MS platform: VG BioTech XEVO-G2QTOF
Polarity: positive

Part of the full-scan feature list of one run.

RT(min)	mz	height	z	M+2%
4.14	481.092	1.1e2	-	-
4.15	181.122	1.9e2	-	-
4.15	149.927	1.4e2	-	-
4.15	666.216	1.2e2	-	-
4.15	274.152	1.1e2	-	-
4.16	182.984	2.1e2	-	-
4.17	188.954	1.9e2	-	-
4.17	589.054	1.3e2	-	-
4.17	839.291	2.2e2	-	-
4.17	199.987	1.9e2	-	-
4.18	285.046	1.4e2	-	-
4.18	355.098	1.1e2	-	-
4.19	315.136	3.0e2	-	-
4.19	821.288	2.8e2	1	-
4.19	153.127	1.2e2	-	-
4.19	411.146	2.1e2	-	-
4.19	102.033	1.8e2	-	-
4.19	154.994	1.5e2	-	-
4.20	595.197	1.7e2	-	-
4.24	625.181	2.7e2	1	-
4.24	613.205	2.2e2	-	-
4.24	171.993	1.7e2	-	-
4.24	202.952	2.0e2	-	-
4.25	301.033	2.4e2	-	-
4.25	130.007	2.1e2	-	-
4.25	414.235	1.4e2	-	-
4.26	156.967	1.7e2	-	-
4.26	190.956	1.4e2	-	-
4.27	112.021	1.4e2	-	-
4.27	113.964	1.3e2	-	-
4.28	109.100	2.5e2	-	-
4.28	405.132	1.6e2	-	-
4.29	501.224	2.1e2	-	-
4.29	592.165	1.6e2	-	-
4.30	629.157	3.9e2	-	-
4.30	547.227	2.5e2	-	-
4.30	765.149	2.3e2	-	-
4.30	197.121	1.4e2	-	-
4.30	197.112	1.3e2	-	-
4.30	483.211	1.2e2	-	-
4.31	511.188	3.3e2	-	-
4.31	501.202	2.6e2	-	-
4.31	195.137	2.3e2	-	-
4.31	493.196	2.1e2	-	-
4.32	341.132	1.5e2	-	-
4.32	595.184	1.3e2	-	-
4.33	147.928	1.2e2	-	-
4.33	171.151	1.1e2	-	-
4.34	207.136	1.6e2	-	-
4.34	580.183	1.3e2	-	-
4.35	210.152	1.2e2	-	-
4.38	137.097	3.4e2	-	-
4.38	134.104	1.7e2	-	-
4.38	371.197	4.0e2	-	-
4.38	199.987	2.1e2	-	-
4.38	197.117	1.7e2	-	-
4.38	451.104	1.6e2	-	-
4.39	563.196	2.9e2	-	-
4.40	409.156	4.0e2	-	-
4.40	563.186	2.5e2	-	-
4.40	202.951	1.9e2	-	-
4.40	130.010	1.9e2	-	-
4.40	469.146	1.7e2	-	-
4.40	251.165	1.3e2	-	-
4.40	643.157	1.2e2	-	-
4.41	110.019	2.8e2	-	-
4.41	156.965	1.8e2	-	-
4.41	188.958	1.7e2	-	-
4.41	181.123	1.7e2	-	-
4.41	582.217	1.6e2	-	-
4.42	186.958	2.9e2	-	-
4.42	163.039	2.8e2	-	-
4.42	606.263	1.7e2	-	-
4.42	111.521	1.4e2	-	-
4.42	149.928	1.2e2	-	-
4.42	141.091	4.0e2	-	-
4.42	143.039	1.5e2	-	-
4.42	269.139	1.3e2	-	-
4.42	581.214	3.0e2	-	-
4.42	199.989	1.9e2	-	-
4.43	579.196	2.3e2	-	-
4.43	154.992	1.8e2	-	-
4.43	182.984	1.8e2	-	-
4.43	308.091	1.7e2	-	-
4.43	184.985	1.6e2	-	-
4.43	450.119	1.4e2	-	-
4.44	151.110	2.7e2	-	-
4.44	410.164	1.8e2	-	-
4.45	745.138	2.5e2	-	-
4.45	609.184	2.2e2	-	-
4.45	744.741	2.1e2	-	-
4.45	744.948	2.1e2	-	-
4.45	744.539	1.5e2	-	-
4.46	355.102	2.0e2	-	-
4.46	163.145	1.2e2	-	-
4.48	197.116	2.4e2	-	-
4.48	149.044	1.9e2	-	-
4.48	154.989	1.5e2	-	-
4.48	153.129	1.4e2	-	-
4.48	565.208	2.3e2	-	-
4.48	211.129	2.0e2	-	-
4.48	251.124	1.5e2	-	-
4.48	254.156	1.4e2	-	-
4.49	141.089	2.3e2	-	-
4.54	171.991	2.4e2	-	-
4.54	636.245	2.2e2	-	-
4.54	173.132	2.2e2	-	-
4.54	89.507	1.1e2	-	-
4.54	123.081	1.1e2	-	-
4.56	678.237	1.7e2	-	-
4.56	195.138	1.6e2	-	-
4.56	237.145	1.2e2	-	-
4.59	707.237	3.5e2	-	-
4.59	253.143	2.7e2	-	-
4.61	689.226	1.9e2	-	-
4.61	386.656	1.4e2	-	-
4.62	608.293	2.8e2	-	-
4.62	837.292	2.7e2	-	-
4.62	143.037	1.5e2	-	-
4.62	130.010	1.3e2	-	-
4.63	102.014	1.3e2	-	-
4.65	626.161	1.5e2	-	-
4.65	625.168	1.3e2	-	-
4.67	633.240	3.1e2	-	-
4.68	631.218	2.5e2	-	-
4.68	609.171	1.8e2	-	-
4.68	236.143	1.6e2	-	-
4.68	651.208	1.3e2	-	-
4.68	141.982	1.3e2	-	-
4.68	192.148	1.2e2	-	-
4.69	171.102	2.8e2	-	-
4.69	147.930	1.9e2	-	-
4.69	154.989	1.8e2	-	-
4.69	197.120	1.6e2	-	-
4.69	186.958	3.2e2	-	-
4.69	128.951	2.8e2	-	-
4.69	130.049	2.6e2	-	-
4.69	154.993	1.6e2	-	-
4.70	535.215	2.0e2	-	-
4.70	211.129	1.9e2	-	-
4.70	125.098	1.9e2	-	-
4.70	143.106	1.9e2	-	-
4.70	514.284	1.4e2	-	-
4.71	527.196	2.4e2	1	-
4.71	143.038	2.3e2	-	-
4.71	817.257	1.6e2	-	-
4.71	199.986	1.5e2	-	-
4.71	102.015	1.4e2	-	-
4.72	112.019	3.3e2	-	-
4.72	877.770	2.2e2	-	-
4.73	765.291	1.4e2	-	-
4.74	527.186	3.5e2	-	-
4.74	816.268	2.9e2	-	-
4.74	643.168	2.3e2	-	-
4.74	163.036	2.1e2	-	-
4.74	620.255	1.3e2	-	-
4.74	565.216	3.0e2	-	-
4.74	545.202	2.4e2	1	-
4.75	545.209	2.5e2	-	-
4.75	509.189	2.4e2	-	-
4.75	184.988	1.6e2	-	-
4.75	149.933	1.2e2	-	-
4.75	175.147	1.2e2	-	-
4.76	169.977	3.0e2	-	-
4.76	457.210	1.6e2	-	-
4.76	1006.907	3.1e2	-	-
4.76	1006.639	1.6e2	-	-
4.77	110.020	3.3e2	-	-
4.77	877.980	1.7e2	-	-
4.77	731.660	1.4e2	-	-
4.77	143.042	1.3e2	-	-
4.77	139.110	1.2e2	-	-
4.77	202.949	1.2e2	-	-
4.80	112.017	3.5e2	-	-
4.80	128.948	3.2e2	-	-
4.80	219.137	1.7e2	-	-
4.80	1341.887	1.5e2	-	-
4.80	141.955	1.4e2	-	-
4.81	169.980	2.4e2	-	-
4.81	433.120	1.5e2	-	-
4.81	153.127	1.3e2	-	-
4.81	308.081	1.2e2	-	-
4.82	445.107	1.5e2	-	-
4.82	877.783	1.4e2	-	-
4.84	444.598	3.0e2	-	-
4.84	128.952	2.9e2	-	-
4.84	444.101	2.8e2	-	-
4.84	130.051	1.8e2	-	-
4.86	169.973	2.4e2	-	-
4.86	184.987	2.2e2	-	-
4.88	355.100	1.2e2	-	-
4.89	876.282	1.3e2	-	-
4.89	213.148	1.3e2	-	-
4.90	651.206	2.1e2	-	-
4.90	457.218	1.7e2	-	-
4.90	483.205	1.2e2	-	-
4.93	689.232	3.9e2	-	-
4.93	545.197	3.1e2	-	-
4.93	90.506	2.5e2	-	-
4.93	186.955	2.4e2	-	-
4.93	133.101	1.9e2	-	-
4.93	171.144	1.7e2	-	-
4.93	102.014	1.5e2	-	-
4.93	549.118	1.2e2	-	-
4.94	457.204	3.3e2	1	-
4.94	581.205	2.9e2	-	-
4.94	555.189	2.0e2	-	-
4.94	130.008	3.6e2	-	-
4.94	689.257	1.7e2	-	-
4.94	511.196	1.4e2	-	-
4.95	609.170	3.6e2	-	-
4.95	837.258	1.7e2	-	-
4.96	195.143	2.0e2	-	-
4.96	779.248	1.8e2	-	-
4.96	818.277	1.8e2	-	-
4.96	611.173	1.4e2	-	-
4.96	839.342	1.2e2	-	-
4.96	202.948	1.2e2	-	-
4.97	137.096	1.5e2	-	-
4.97	195.991	1.5e2	-	-
4.98	154.989	2.6e2	-	-
4.98	163.037	2.4e2	-	-
4.98	111.521	1.6e2	-	-
4.98	621.253	2.8e2	-	-
4.98	188.959	1.5e2	-	-
4.99	128.949	2.8e2	-	-
4.99	195.137	2.0e2	-	-
4.99	190.957	1.3e2	-	-
4.99	237.147	1.1e2	-	-
5.00	182.983	1.2e2	-	-
5.00	806.310	1.9e2	-	-
5.00	149.933	1.5e2	-	-
5.01	628.186	2.9e2	-	-
5.01	565.174	1.8e2	-	-
5.01	251.162	1.2e2	-	-
5.01	112.520	1.2e2	-	-
5.01	182.988	1.1e2	-	-
5.02	416.358	1.7e2	-	-
5.02	139.987	1.4e2	-	-
5.02	609.160	3.6e2	-	-
5.03	153.129	1.8e2	-	-
5.03	163.042	1.4e2	-	-
5.03	836.301	1.1e2	-	-
5.03	169.977	4.0e2	-	-
5.03	648.219	1.4e2	1	-
5.03	171.142	1.6e2	-	-
5.04	184.986	2.5e2	-	-
5.04	565.185	2.1e2	-	-
5.04	171.992	2.0e2	-	-
5.04	199.986	1.6e2	-	-
5.04	586.245	1.2e2	-	-
5.04	171.149	1.5e2	-	-
5.04	128.950	3.1e2	-	-
5.04	659.377	1.4e2	-	-
5.04	925.432	1.2e2	-	-
5.04	309.203	1.1e2	-	-
5.05	355.104	1.5e2	-	-
5.05	153.124	1.4e2	-	-
5.05	181.123	1.7e2	-	-
5.05	197.116	1.2e2	-	-
5.09	610.164	3.0e2	-	-
5.09	149.929	1.9e2	-	-
5.09	628.174	1.8e2	-	-
5.09	449.118	1.8e2	-	-
5.09	563.206	1.6e2	-	-
5.09	497.215	1.6e2	-	-
5.09	581.211	1.2e2	-	-
5.11	1152.338	2.1e2	-	-
5.11	1169.348	1.7e2	-	-
5.12	191.142	3.8e2	-	-
5.12	449.109	2.1e2	-	-
5.12	761.122	1.6e2	-	-
5.12	1250.324	1.5e2	-	-
5.13	595.181	1.7e2	-	-
5.13	765.108	1.3e2	-	-
5.13	249.147	1.2e2	-	-
5.18	550.206	3.6e2	-	-
5.18	362.100	2.5e2	-	-
5.18	463.172	2.2e2	-	-
5.18	665.112	1.5e2	-	-
5.18	1019.361	1.2e2	-	-
5.22	1116.314	1.9e2	-	-
5.22	439.292	1.6e2	-	-
5.24	155.106	2.3e2	-	-
5.25	663.114	3.8e2	-	-
5.25	153.129	2.6e2	-	-
5.25	612.182	2.0e2	-	-
5.26	527.199	2.9e2	-	-
5.26	643.193	1.3e2	-	-
5.26	1133.314	1.2e2	-	-
5.26	253.145	1.1e2	-	-
5.31	747.123	2.5e2	-	-
5.31	431.103	1.8e2	-	-
5.31	713.185	1.4e2	-	-
5.31	213.152	1.1e2	-	-
5.35	495.200	2.8e2	-	-
5.35	745.137	2.0e2	-	-
5.35	528.205	1.2e2	-	-
5.36	513.204	2.0e2	-	-
5.36	595.162	1.8e2	-	-
5.36	209.154	1.4e2	-	-
5.36	149.930	1.2e2	-	-
5.39	761.244	3.9e2	-	-
5.39	583.219	1.9e2	-	-
5.39	109.101	1.3e2	-	-
5.39	149.132	1.2e2	-	-
5.40	547.204	2.3e2	-	-
5.40	465.192	2.1e2	-	-
5.40	155.108	2.0e2	-	-
5.40	154.988	1.5e2	-	-
5.41	442.265	2.4e2	-	-
5.41	184.987	1.3e2	-	-
5.41	186.956	1.9e2	-	-
5.41	169.084	1.9e2	-	-
5.42	287.061	2.5e2	-	-
5.43	493.180	3.1e2	-	-
5.43	648.394	1.2e2	-	-
5.44	169.977	2.8e2	-	-
5.44	139.987	1.6e2	-	-
5.44	199.987	1.5e2	-	-
5.44	621.175	1.4e2	-	-
5.44	158.001	3.7e2	-	-
5.44	130.008	3.1e2	-	-
5.44	184.985	1.2e2	-	-
5.45	567.220	3.9e2	-	-
5.45	171.989	1.3e2	-	-
5.45	481.209	3.2e2	-	-
5.45	482.229	1.9e2	-	-
5.45	130.052	1.5e2	-	-
5.46	137.131	3.4e2	-	-
5.46	155.105	2.8e2	-	-
5.46	154.991	1.4e2	-	-
5.46	259.083	1.2e2	-	-
5.46	513.230	3.6e2	-	-
5.46	169.087	1.8e2	-	-
5.46	449.111	1.8e2	-	-
5.46	163.042	1.7e2	-	-
5.46	269.176	1.4e2	-	-
5.46	293.209	1.3e2	-	-
5.46	185.158	1.2e2	-	-
5.49	110.017	1.6e2	-	-
5.49	143.040	1.2e2	-	-
5.50	265.181	2.4e2	-	-
5.52	761.134	2.7e2	-	-
5.52	593.156	2.4e2	-	-
5.52	137.095	1.5e2	-	-
5.52	512.195	1.5e2	-	-
5.53	586.231	3.5e2	-	-
5.53	627.140	3.0e2	-	-
5.53	190.959	1.5e2	-	-
5.53	642.191	1.5e2	-	-
5.53	495.214	1.4e2	-	-
5.55	621.202	3.0e2	-	-
5.55	547.191	2.6e2	-	-
5.55	209.154	2.4e2	-	-
5.55	1252.327	2.2e2	-	-
5.55	1072.400	2.0e2	-	-
5.55	500.194	1.5e2	-	-
5.55	163.037	1.4e2	-	-
5.55	736.164	1.2e2	-	-
5.55	611.180	1.1e2	-	-
5.57	765.132	3.0e2	1	-
5.57	569.232	2.1e2	-	-
5.57	153.127	1.8e2	-	-
5.57	147.930	1.7e2	-	-
5.57	191.142	1.6e2	-	-
5.57	764.120	1.6e2	-	-
5.57	195.139	1.5e2	-	-
5.57	149.934	1.2e2	-	-
5.59	188.959	1.6e2	-	-
5.62	190.954	1.9e2	-	-
5.62	157.123	1.2e2	-	-
5.63	567.158	1.9e2	-	-
5.63	125.097	1.5e2	-	-
5.64	169.084	3.0e2	-	-
5.64	530.218	1.8e2	-	-
5.64	674.232	1.8e2	-	-
5.64	609.169	1.4e2	-	-
5.65	199.990	1.4e2	-	-
5.65	130.965	2.9e2	-	-
5.66	1289.841	2.8e2	-	-
5.66	110.020	2.7e2	-	-
5.66	188.198	1.9e2	-	-
5.66	967.881	1.6e2	-	-
5.66	188.201	3.1e2	-	-
5.66	171.151	1.4e2	-	-
5.67	130.008	2.6e2	-	-
5.67	1290.190	1.8e2	-	-
5.67	102.012	1.4e2	-	-
5.67	141.961	1.2e2	-	-
5.68	139.988	1.8e2	-	-
5.68	545.213	2.5e2	-	-
5.68	355.102	1.4e2	-	-
5.69	169.977	2.9e2	-	-
5.69	139.111	2.4e2	-	-
5.70	154.992	1.8e2	-	-
5.70	607.156	1.7e2	-	-
5.71	481.191	3.1e2	-	-
5.71	333.092	2.6e2	-	-
5.71	171.992	2.6e2	-	-
